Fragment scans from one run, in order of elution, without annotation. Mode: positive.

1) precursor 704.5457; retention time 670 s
262.1458 195
286.1533 777
287.1472 203
304.1516 599
305.1544 387
322.1687 457
332.1729 209
350.1574 843
434.2905 999
435.3143 201
462.2783 362
546.4166 248
592.4191 472
641.4687 224

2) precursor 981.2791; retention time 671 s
207.0348 149
221.0851 181
225.0575 157
239.0906 144
281.0508 227
299.0641 229
342.0057 145
346.9910 194
355.0668 999
359.0317 214
415.0409 229
429.0905 326
431.2399 179
475.0001 151

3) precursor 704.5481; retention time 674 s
188.1091 347
245.1167 208
286.1465 692
287.1600 226
304.1563 703
322.1667 999
350.1620 754
351.1700 354
411.3518 216
434.2909 919
435.2869 667
462.2844 853
574.3978 249
704.5574 413

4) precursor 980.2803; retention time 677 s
225.0401 201
239.0984 510
281.0535 187
299.0622 664
300.0588 245
301.0598 197
355.0727 999
356.0740 211
359.0227 222
415.0313 288
418.9880 155
429.0925 310
430.0879 172
503.1078 219

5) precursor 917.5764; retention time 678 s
565.2340 220
579.2535 297
607.2559 621
638.2548 188
639.2782 930
640.2833 750
641.2963 672
799.5457 215
800.5563 234
858.5485 202
885.5514 704
886.5486 467
887.5597 272
917.5767 999

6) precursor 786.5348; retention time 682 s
439.2012 65
495.2723 375
496.2742 76
497.2706 159
551.3306 502
552.3130 105
607.3955 999
607.5598 102
608.3987 511
609.3947 165
663.4501 344
664.4736 134
665.4572 107
784.1182 83

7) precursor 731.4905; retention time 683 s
551.3263 262
607.3849 167
608.3858 169
647.4349 282
662.4474 227
663.4487 242
664.3175 149
686.4332 999
687.4402 580
688.4427 188
689.4533 151
691.9131 158
691.9467 157
720.3815 182

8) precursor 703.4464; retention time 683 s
304.0202 88
313.3018 94
356.0770 131
423.2927 100
462.2849 122
495.2576 163
500.3143 125
608.3507 139
660.4569 124
685.4376 999
686.4497 225
687.4396 130
688.4448 128
701.4218 85

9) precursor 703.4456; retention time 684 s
247.1635 151
258.1474 94
495.2648 91
518.2341 95
552.3333 97
607.4049 97
685.4327 999
685.6269 146
686.4371 757
687.4219 130
687.4510 168
688.4741 130
688.5114 108
701.4080 105

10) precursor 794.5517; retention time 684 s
306.2518 105
335.2434 137
339.2802 92
395.3551 96
454.3728 100
495.2658 330
551.3313 377
552.3193 149
607.3849 999
608.3911 152
609.4038 90
609.5769 137
663.4512 389
665.4663 115

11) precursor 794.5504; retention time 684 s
230.1198 140
268.1547 181
307.1100 234
495.2710 323
513.3764 199
551.3272 781
552.3284 455
607.3911 999
608.3964 308
609.3902 153
610.4106 157
663.4669 547
664.4659 260
734.6016 151

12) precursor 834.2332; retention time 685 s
173.0828 197
223.0652 227
239.0923 213
281.0472 194
283.0317 142
285.0121 147
299.0575 450
300.0662 123
355.0710 999
356.0670 245
357.0696 323
358.0671 134
359.0255 142
429.0852 278

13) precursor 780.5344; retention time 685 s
300.0583 170
301.0537 132
435.3612 220
495.3421 166
551.3292 999
552.3399 326
607.3887 682
608.3929 203
642.4418 168
657.0792 181
663.4716 315
664.4423 130
761.6251 134
777.9985 162

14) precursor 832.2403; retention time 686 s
221.0865 157
225.0405 241
239.0928 598
281.0478 143
299.0646 623
300.0650 257
355.0690 999
356.0721 205
357.0692 147
359.0262 467
373.0771 310
415.0330 400
419.9983 128
429.0903 364

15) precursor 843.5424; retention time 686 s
200.0927 49
303.0785 62
397.4054 49
429.3018 50
503.2409 340
504.2520 94
521.2554 121
522.2502 90
565.2428 999
566.2448 349
567.2595 87
841.6021 51
841.6581 68
843.5370 79

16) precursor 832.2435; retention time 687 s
225.0397 159
239.1009 370
281.0508 199
299.0612 779
300.0625 179
355.0677 999
356.0741 282
357.0673 295
359.0367 213
373.0768 195
415.0368 212
416.0363 130
418.9861 118
429.0900 222

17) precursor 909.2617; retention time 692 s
239.0951 630
299.0597 647
355.0695 999
356.0760 524
357.0668 494
359.0210 367
360.0249 454
429.0931 532
430.0874 403
557.2133 579
558.2222 379
626.2701 807
627.2709 678
905.5720 417

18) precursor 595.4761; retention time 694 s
277.1772 133
287.2021 126
310.3113 693
311.3109 282
317.1732 999
317.2289 121
318.1770 382
327.3376 131
339.3451 102
341.2434 112
365.1972 105
425.3307 131
576.5941 100
593.3452 108

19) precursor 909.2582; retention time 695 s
221.0818 319
225.0433 233
299.0584 257
355.0681 630
359.0277 582
429.0866 735
539.2637 343
625.2625 414
626.2687 999
627.2708 749
887.5583 266
888.5531 273
905.5695 506
906.5825 359

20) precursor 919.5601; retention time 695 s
505.2613 289
578.3104 276
579.2955 278
591.2532 403
604.2571 340
607.2587 439
622.2731 414
639.2722 240
641.2957 408
885.5439 278
901.5480 437
903.5704 260
917.6255 246
919.5729 999

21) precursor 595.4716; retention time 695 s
309.3231 77
310.3115 524
311.3225 187
317.1704 999
317.2095 150
318.1772 107
327.3220 157
328.3360 107
329.2050 89
355.3836 83
375.2121 75
480.2408 74
533.2571 90
564.2285 118

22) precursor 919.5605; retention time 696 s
506.2591 359
563.2635 288
577.5108 491
578.2899 810
592.2712 272
610.2802 272
623.2752 411
639.2791 470
884.5349 324
901.5629 331
902.5411 300
902.5717 307
903.5500 335
919.5692 999

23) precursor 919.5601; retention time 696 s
506.2885 251
563.2610 270
578.2792 297
579.2943 506
591.2647 249
622.2734 506
635.2857 209
639.2791 257
640.3073 207
641.2865 537
901.5419 554
902.5500 362
903.5607 207
919.5675 999

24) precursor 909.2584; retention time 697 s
299.0634 228
355.0705 999
359.0352 291
429.0922 372
431.0855 209
539.2651 245
567.2548 373
625.2632 322
626.2742 614
627.2780 713
628.2728 257
887.5483 243
905.5751 698
906.5620 303

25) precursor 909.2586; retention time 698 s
239.0958 447
355.0701 814
356.0672 317
357.0670 376
359.0281 577
429.0895 590
538.2556 351
566.2448 535
625.2597 501
626.2662 934
627.2700 807
887.5612 601
905.5696 999
906.5694 494

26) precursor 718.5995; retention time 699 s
226.0449 233
246.1192 148
246.2210 136
317.1481 124
434.3084 131
497.2838 136
528.4151 178
574.4833 165
669.5356 143
697.5431 123
714.5154 131
715.5764 166
716.5966 180
718.6006 999

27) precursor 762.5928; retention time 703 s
260.1219 156
302.0645 123
367.2372 127
420.0090 127
492.3357 156
494.3332 133
533.4095 138
538.3282 114
549.4019 126
650.4613 110
757.9549 131
759.5837 312
760.6030 249
762.5895 999

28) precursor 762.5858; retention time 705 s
184.0835 119
271.2399 117
308.1444 117
351.2105 151
479.3788 120
538.3369 116
539.3473 154
553.9955 119
606.4785 157
650.4646 277
716.5618 126
759.5875 145
759.6230 150
762.5864 999

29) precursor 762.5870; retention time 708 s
234.1506 123
274.0355 122
408.2004 92
419.2783 100
538.3356 106
636.5887 136
649.0900 240
650.4573 332
661.5226 87
675.4922 86
758.6994 88
759.5740 154
760.5992 212
762.5872 999

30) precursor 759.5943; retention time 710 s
223.0943 574
240.1564 462
274.1938 477
317.2016 492
372.2520 485
415.3226 514
631.4892 470
632.4552 581
650.4670 626
679.6176 440
688.6159 552
733.4734 514
756.5854 440
757.5776 999

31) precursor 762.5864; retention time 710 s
232.1246 92
234.1599 109
306.1489 90
341.3154 72
365.2336 85
426.2007 72
451.3411 72
606.4705 74
637.3389 72
650.4568 238
651.4683 109
759.5892 115
760.5823 135
762.5886 999

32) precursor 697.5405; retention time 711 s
204.1056 134
231.1790 169
249.2567 115
317.1708 999
317.2085 172
318.1762 329
397.2546 124
418.3503 139
419.2396 195
420.2455 266
595.4768 215
596.4715 194
695.5760 167
697.5366 117

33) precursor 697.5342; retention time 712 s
183.0495 213
194.1550 199
221.1082 187
239.1260 623
240.1283 273
267.0001 174
317.1717 999
371.0753 180
407.3722 240
408.2937 191
419.2425 185
420.2561 180
431.3227 172
695.5728 263

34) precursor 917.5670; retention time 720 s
503.2431 213
504.2399 273
551.2534 500
552.2700 644
559.3897 224
579.2455 258
603.5272 211
607.2477 578
639.2685 999
640.2510 209
742.5999 379
898.9836 193
913.7500 209
917.5665 624

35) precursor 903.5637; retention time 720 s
515.2357 177
531.2388 216
575.2624 480
576.2718 236
591.2596 751
592.2657 387
607.2598 209
625.2599 279
635.2846 194
661.3038 814
662.3004 669
885.5388 186
901.5489 748
903.5697 999

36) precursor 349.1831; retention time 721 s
195.1052 113
349.1829 999

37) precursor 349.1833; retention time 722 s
306.1716 83
347.1610 105
349.1833 999

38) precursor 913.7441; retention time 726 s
461.3678 291
487.3820 360
551.2677 631
552.2276 255
552.2690 336
559.3893 242
639.2784 992
658.5152 296
741.5934 505
771.6055 431
831.5803 240
899.5460 303
910.5511 341
913.7471 999

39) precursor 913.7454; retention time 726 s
377.2715 184
449.2829 323
461.3580 197
462.3585 200
551.2639 405
552.2675 264
559.3983 188
633.2253 190
639.2427 364
741.6008 592
742.6068 476
895.7438 302
896.7371 258
913.7390 999

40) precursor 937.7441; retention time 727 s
487.3682 197
571.3914 220
661.2556 183
682.5129 150
697.5503 177
739.4491 160
739.5895 159
766.6035 416
784.6018 163
809.6283 999
810.6287 499
919.7113 190
922.7741 143
937.7435 525

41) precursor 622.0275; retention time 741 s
240.9078 98
243.2196 99
294.9986 106
314.8739 130
351.1910 113
383.3047 123
440.2247 108
463.7624 100
465.2093 114
475.9885 163
520.7274 135
591.6775 112
609.6455 133
622.0319 999

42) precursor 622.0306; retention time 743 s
230.8944 106
391.1860 109
417.2188 134
434.9678 121
445.7494 114
458.8720 158
462.9435 138
477.2454 143
486.7074 114
492.7635 106
522.7200 116
528.1784 149
539.9946 382
622.0319 999

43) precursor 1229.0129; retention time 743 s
248.8946 134
306.8920 113
314.9109 101
316.9312 97
368.9109 116
369.0473 101
456.8441 106
468.0053 111
542.8391 106
611.1071 147
782.6668 99
921.9756 108
1074.7001 198
1229.0066 999

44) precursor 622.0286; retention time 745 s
317.8994 121
343.2255 120
360.3346 154
420.7424 156
441.1583 150
455.9835 138
470.7015 149
471.3288 147
473.7414 124
506.7206 133
521.4136 167
545.6089 143
581.0958 183
622.0277 999

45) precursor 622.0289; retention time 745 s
222.8590 63
304.8969 82
392.2018 87
398.3374 67
402.6718 67
440.2311 114
460.2704 88
468.2109 68
468.7813 71
474.7136 107
514.2360 64
518.9982 73
539.9995 207
622.0294 999

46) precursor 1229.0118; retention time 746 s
172.0176 128
213.9287 217
280.8976 126
306.8753 157
332.9245 143
349.9424 128
408.1921 128
408.9382 166
543.4276 145
943.6565 141
948.0297 128
1024.3073 132
1204.1509 134
1229.0022 999

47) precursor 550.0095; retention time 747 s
385.9987 693
403.8201 639
409.1162 553
412.2538 639
415.8758 819
425.4588 839
428.3478 779
429.7515 626
431.5016 599
441.7036 579
456.7344 999
462.2289 579
477.3521 579
496.2468 639

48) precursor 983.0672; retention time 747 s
177.0119 138
191.1853 205
203.8570 127
210.0252 159
246.9649 147
429.0788 138
753.8615 249
766.8118 203
773.3840 193
804.1880 198
852.6413 125
922.0322 999
923.0346 396
924.8386 260

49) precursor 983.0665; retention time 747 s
244.9104 89
279.1634 159
302.8114 155
355.0703 118
355.1981 141
574.8066 98
713.0552 132
807.7021 143
862.8909 111
922.0073 999
923.0145 475
924.0219 114
943.9968 102
945.0300 185

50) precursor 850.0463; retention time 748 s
346.8179 85
560.2109 110
620.7598 112
625.9478 162
633.1621 85
661.6802 119
672.1189 125
683.9033 84
692.3889 115
710.2562 138
807.9986 999
808.2383 97
808.9945 174
827.1174 87

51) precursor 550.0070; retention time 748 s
200.9627 999
270.8057 774
329.0726 765
362.2702 648
374.7361 846
375.9987 693
402.8375 819
416.9016 945
422.9632 711
432.2974 828
442.4785 846
455.7914 873
463.3511 864
472.7078 783

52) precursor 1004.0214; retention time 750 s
352.9260 154
371.0510 125
418.8200 139
714.1415 122
750.9756 189
757.6492 200
758.6862 143
767.6895 117
816.5399 129
872.9246 125
876.6223 117
922.0125 140
943.9926 999
944.9772 227

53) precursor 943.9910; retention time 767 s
365.3065 100
556.7673 107
597.1902 80
652.8125 113
665.4930 200
677.9366 89
681.8123 90
699.6803 79
705.7682 78
713.4338 148
728.8663 91
735.7805 106
780.5674 79
943.9888 999

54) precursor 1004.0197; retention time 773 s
590.6428 123
615.7924 177
666.2290 117
688.6588 113
714.7952 119
746.6736 113
747.1236 155
769.3317 115
777.3194 131
892.8834 109
912.5530 107
923.0203 111
944.0073 999
944.9865 294

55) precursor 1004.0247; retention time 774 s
343.3662 88
654.7952 75
682.7104 110
693.8251 71
727.8526 102
728.2885 66
738.7490 91
764.2286 125
846.8513 70
902.5124 59
922.0130 51
943.9880 999
944.9889 186
945.9778 103

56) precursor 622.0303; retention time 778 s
280.8527 151
295.2074 127
351.9515 85
366.1302 80
375.9029 80
416.9150 111
455.9841 51
465.8721 92
467.9160 95
475.9995 174
495.9905 105
540.0115 206
598.7728 63
622.0313 999

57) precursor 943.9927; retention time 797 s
305.2373 77
373.8950 71
568.8594 133
576.3236 133
650.6539 86
679.3280 99
693.7943 78
694.7773 93
761.6124 71
792.6867 80
799.2353 84
800.7970 92
922.0154 73
944.0005 999

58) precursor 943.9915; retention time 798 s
398.9877 104
495.0173 124
499.7340 82
549.9407 97
597.7678 77
688.8008 83
693.7815 59
705.8056 50
708.6821 77
729.7955 75
763.1121 59
825.9702 81
875.1439 89
943.9885 999

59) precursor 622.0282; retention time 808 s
286.9931 105
305.2039 97
350.9487 153
424.8844 102
425.9168 108
432.8881 119
436.8217 100
501.2036 122
505.4424 114
540.0057 113
541.0140 154
558.0198 118
559.0211 112
622.0338 999

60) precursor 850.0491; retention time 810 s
235.1279 118
276.0092 179
398.8447 82
416.8214 81
512.8448 89
528.9044 113
624.7531 81
626.8500 123
634.9678 107
781.2515 84
808.0012 999
809.0100 110
810.0339 155
811.0023 149

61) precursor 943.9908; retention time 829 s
349.1516 99
394.9570 102
537.7255 64
576.9148 72
631.0172 77
657.8845 101
659.0947 72
674.8914 74
683.9158 60
691.7550 92
693.8940 119
707.8735 94
721.3398 74
943.9823 999

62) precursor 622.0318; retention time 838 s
185.0407 183
274.9448 118
292.0047 129
310.9242 102
351.9804 87
358.9020 102
423.9243 120
462.8264 116
467.8339 92
477.9944 274
479.8190 147
483.8234 109
496.0095 103
622.0281 999

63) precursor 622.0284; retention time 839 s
295.9010 72
330.9360 95
334.3914 91
351.9503 72
356.9546 81
390.7888 79
442.9260 86
445.1269 76
477.9994 83
529.0553 64
539.9951 91
558.0253 121
563.2557 65
622.0304 999

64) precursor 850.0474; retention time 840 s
245.9353 116
466.9422 148
542.7747 64
555.8209 102
610.2260 156
614.9926 68
646.6503 82
663.9387 72
718.8989 80
752.0596 120
808.0018 999
808.0953 180
809.0056 639
809.4872 64

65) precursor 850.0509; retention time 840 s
460.9803 157
472.8177 108
532.9040 88
551.8253 116
589.8251 137
596.9157 97
602.0853 87
615.9670 152
617.9399 111
675.9703 84
711.9032 110
716.8347 180
808.0073 999
809.0004 146

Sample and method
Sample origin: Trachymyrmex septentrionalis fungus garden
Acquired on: maXis
Study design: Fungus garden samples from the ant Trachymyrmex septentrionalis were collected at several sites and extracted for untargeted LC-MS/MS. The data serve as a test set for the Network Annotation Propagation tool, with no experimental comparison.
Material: fungus garden
Extract: dichloromethane/methanol
Method: C18 reversed phase, ESI, maXis Q-TOF
Title: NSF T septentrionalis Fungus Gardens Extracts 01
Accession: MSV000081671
